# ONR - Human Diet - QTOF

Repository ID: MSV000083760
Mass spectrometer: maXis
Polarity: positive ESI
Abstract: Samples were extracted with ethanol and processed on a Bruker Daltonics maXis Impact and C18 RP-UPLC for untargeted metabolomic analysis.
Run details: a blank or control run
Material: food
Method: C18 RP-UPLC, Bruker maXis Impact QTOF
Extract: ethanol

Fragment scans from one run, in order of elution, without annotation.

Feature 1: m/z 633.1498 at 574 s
mass:73.0473, ab:14; mass:223.0629, ab:42; mass:225.0608, ab:13; mass:266.9980, ab:15; mass:268.9979, ab:17; mass:283.0547, ab:11
mass:283.2614, ab:14; mass:285.0088, ab:16; mass:299.0641, ab:15; mass:301.0606, ab:12; mass:341.0207, ab:13; mass:355.0696, ab:48
mass:356.0699, ab:32; mass:357.0646, ab:41; mass:358.0718, ab:30; mass:361.0253, ab:18; mass:373.1036, ab:28; mass:633.1503, ab:1000

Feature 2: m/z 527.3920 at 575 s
mass:184.8885, ab:133; mass:527.3925, ab:1000

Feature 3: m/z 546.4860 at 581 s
mass:80.9461, ab:196; mass:184.8861, ab:427; mass:284.8136, ab:164; mass:298.3450, ab:242; mass:529.4807, ab:179; mass:543.3787, ab:175
mass:544.3915, ab:166; mass:546.4836, ab:1000

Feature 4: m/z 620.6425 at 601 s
mass:269.9368, ab:40; mass:289.9433, ab:58; mass:331.9546, ab:100; mass:351.9590, ab:82; mass:353.9549, ab:46; mass:373.9641, ab:34
mass:393.9710, ab:190; mass:413.9760, ab:133; mass:415.9720, ab:125; mass:455.9856, ab:174; mass:457.9829, ab:57; mass:475.9935, ab:202
mass:477.9889, ab:389; mass:478.9883, ab:32; mass:540.0061, ab:1000; mass:541.0121, ab:90; mass:558.0171, ab:317; mass:559.0206, ab:38

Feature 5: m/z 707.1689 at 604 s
mass:149.0435, ab:11; mass:223.0635, ab:24; mass:224.0626, ab:14; mass:225.0456, ab:9; mass:266.9975, ab:12; mass:284.8102, ab:10
mass:300.0657, ab:14; mass:342.0188, ab:13; mass:355.0699, ab:28; mass:356.0704, ab:23; mass:357.0684, ab:52; mass:358.0676, ab:12
mass:359.0246, ab:11; mass:360.0352, ab:12; mass:361.0274, ab:18; mass:372.0967, ab:9; mass:373.1015, ab:11; mass:707.1686, ab:1000

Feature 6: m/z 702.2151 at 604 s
mass:149.0446, ab:140; mass:184.0724, ab:140; mass:223.0634, ab:515; mass:225.0478, ab:139; mass:266.9972, ab:167; mass:281.0508, ab:331
mass:285.0103, ab:269; mass:299.0612, ab:464; mass:341.0178, ab:297; mass:355.0712, ab:1000; mass:356.0706, ab:421; mass:357.0678, ab:216
mass:359.0298, ab:383; mass:371.0995, ab:270; mass:373.0991, ab:109; mass:429.0873, ab:246; mass:430.0914, ab:143; mass:431.0849, ab:111

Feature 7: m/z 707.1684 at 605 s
mass:184.0741, ab:33; mass:184.8855, ab:16; mass:190.9017, ab:23; mass:203.0560, ab:32; mass:283.0487, ab:21; mass:284.8179, ab:25
mass:355.0743, ab:35; mass:357.0682, ab:34; mass:361.0299, ab:24; mass:446.7105, ab:16; mass:705.4716, ab:16; mass:707.1691, ab:1000

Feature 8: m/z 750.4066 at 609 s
mass:284.8128, ab:27; mass:342.7736, ab:27; mass:693.3461, ab:33; mass:709.3810, ab:1000; mass:710.3815, ab:499; mass:711.3821, ab:488
mass:712.3857, ab:222; mass:713.3903, ab:43

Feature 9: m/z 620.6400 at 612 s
mass:269.9384, ab:51; mass:289.9439, ab:76; mass:290.9279, ab:44; mass:331.9539, ab:130; mass:333.9500, ab:51; mass:351.9609, ab:89
mass:393.9702, ab:248; mass:413.9766, ab:131; mass:415.9722, ab:137; mass:455.9890, ab:195; mass:457.9837, ab:60; mass:475.9949, ab:223
mass:477.9896, ab:404; mass:478.9897, ab:45; mass:540.0065, ab:1000; mass:541.0073, ab:117; mass:558.0180, ab:302; mass:559.0189, ab:47

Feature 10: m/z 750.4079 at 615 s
mass:184.0692, ab:12; mass:284.8142, ab:12; mass:342.7742, ab:12; mass:693.3498, ab:29; mass:709.3802, ab:1000; mass:710.3844, ab:568
mass:711.3809, ab:593; mass:712.3820, ab:232; mass:713.3801, ab:49

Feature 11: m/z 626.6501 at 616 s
mass:190.9011, ab:39; mass:269.9368, ab:26; mass:289.9438, ab:23; mass:393.9768, ab:25; mass:394.9748, ab:39; mass:413.9741, ab:31
mass:456.9886, ab:60; mass:477.0001, ab:29; mass:477.9897, ab:53; mass:478.9899, ab:43; mass:540.0050, ab:38; mass:541.0109, ab:134
mass:542.0068, ab:82; mass:559.0129, ab:54; mass:622.0323, ab:30; mass:623.0333, ab:1000; mass:624.0323, ab:707; mass:625.0390, ab:77

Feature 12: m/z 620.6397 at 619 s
mass:269.9380, ab:44; mass:289.9433, ab:82; mass:290.9280, ab:36; mass:291.9381, ab:36; mass:331.9563, ab:108; mass:351.9611, ab:92
mass:353.9539, ab:52; mass:393.9705, ab:176; mass:413.9778, ab:131; mass:415.9734, ab:145; mass:455.9882, ab:189; mass:457.9821, ab:55
mass:475.9940, ab:201; mass:477.9897, ab:344; mass:478.9794, ab:47; mass:540.0065, ab:1000; mass:541.0077, ab:114; mass:558.0163, ab:314
